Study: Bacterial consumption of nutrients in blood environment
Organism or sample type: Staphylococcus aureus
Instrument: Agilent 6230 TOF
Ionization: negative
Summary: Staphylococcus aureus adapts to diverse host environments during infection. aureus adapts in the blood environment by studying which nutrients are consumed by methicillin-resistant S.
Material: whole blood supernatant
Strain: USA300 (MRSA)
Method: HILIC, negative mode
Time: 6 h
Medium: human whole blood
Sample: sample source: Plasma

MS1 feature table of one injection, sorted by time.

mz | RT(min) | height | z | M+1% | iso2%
769.179 | 5.32 | 6.1e3 | - | - | -
341.120 | 5.33 | 2.6e4 | - | - | -
269.041 | 5.33 | 2.5e4 | - | - | -
278.123 | 5.33 | 2.4e4 | - | - | -
523.232 | 5.33 | 2.4e4 | - | - | -
318.114 | 5.33 | 2.3e4 | - | - | -
461.213 | 5.33 | 2.2e4 | - | - | -
568.360 | 5.33 | 2.0e4 | 1 | 36 | -
485.258 | 5.33 | 1.9e4 | - | - | -
343.110 | 5.33 | 1.8e4 | - | - | -
315.092 | 5.33 | 1.7e4 | - | - | -
445.216 | 5.33 | 1.4e4 | - | - | -
719.532 | 5.33 | 1.3e4 | 1 | 49 | -
463.218 | 5.33 | 1.2e4 | - | - | -
165.018 | 5.33 | 1.1e4 | - | - | -
157.976 | 5.33 | 9.4e3 | - | - | -
448.221 | 5.33 | 9.4e3 | - | - | -
486.254 | 5.33 | 8.4e3 | - | - | -
340.204 | 5.33 | 8.3e3 | - | - | -
133.928 | 5.33 | 8.0e3 | - | - | -
558.326 | 5.33 | 7.8e3 | - | - | -
319.110 | 5.33 | 6.3e3 | - | - | -
588.325 | 5.33 | 6.0e3 | - | - | -
273.070 | 5.35 | 3.1e4 | - | - | -
247.968 | 5.35 | 2.1e4 | - | - | -
293.043 | 5.35 | 2.1e4 | - | - | -
178.841 | 5.35 | 1.8e4 | - | - | -
219.061 | 5.35 | 1.3e4 | - | - | -
629.380 | 5.35 | 9.2e3 | - | - | -
180.839 | 5.35 | 8.6e3 | - | - | -
636.348 | 5.35 | 8.0e3 | - | - | -
122.971 | 5.35 | 7.8e3 | - | - | -
439.221 | 5.35 | 7.7e3 | - | - | -
322.016 | 5.35 | 6.8e3 | - | - | -
801.553 | 5.35 | 6.7e3 | - | - | -
342.997 | 5.35 | 6.1e3 | - | - | -
194.049 | 5.37 | 3.0e4 | - | - | -
175.049 | 5.37 | 2.3e4 | - | - | -
517.254 | 5.37 | 1.6e4 | - | - | -
176.046 | 5.37 | 1.5e4 | - | - | -
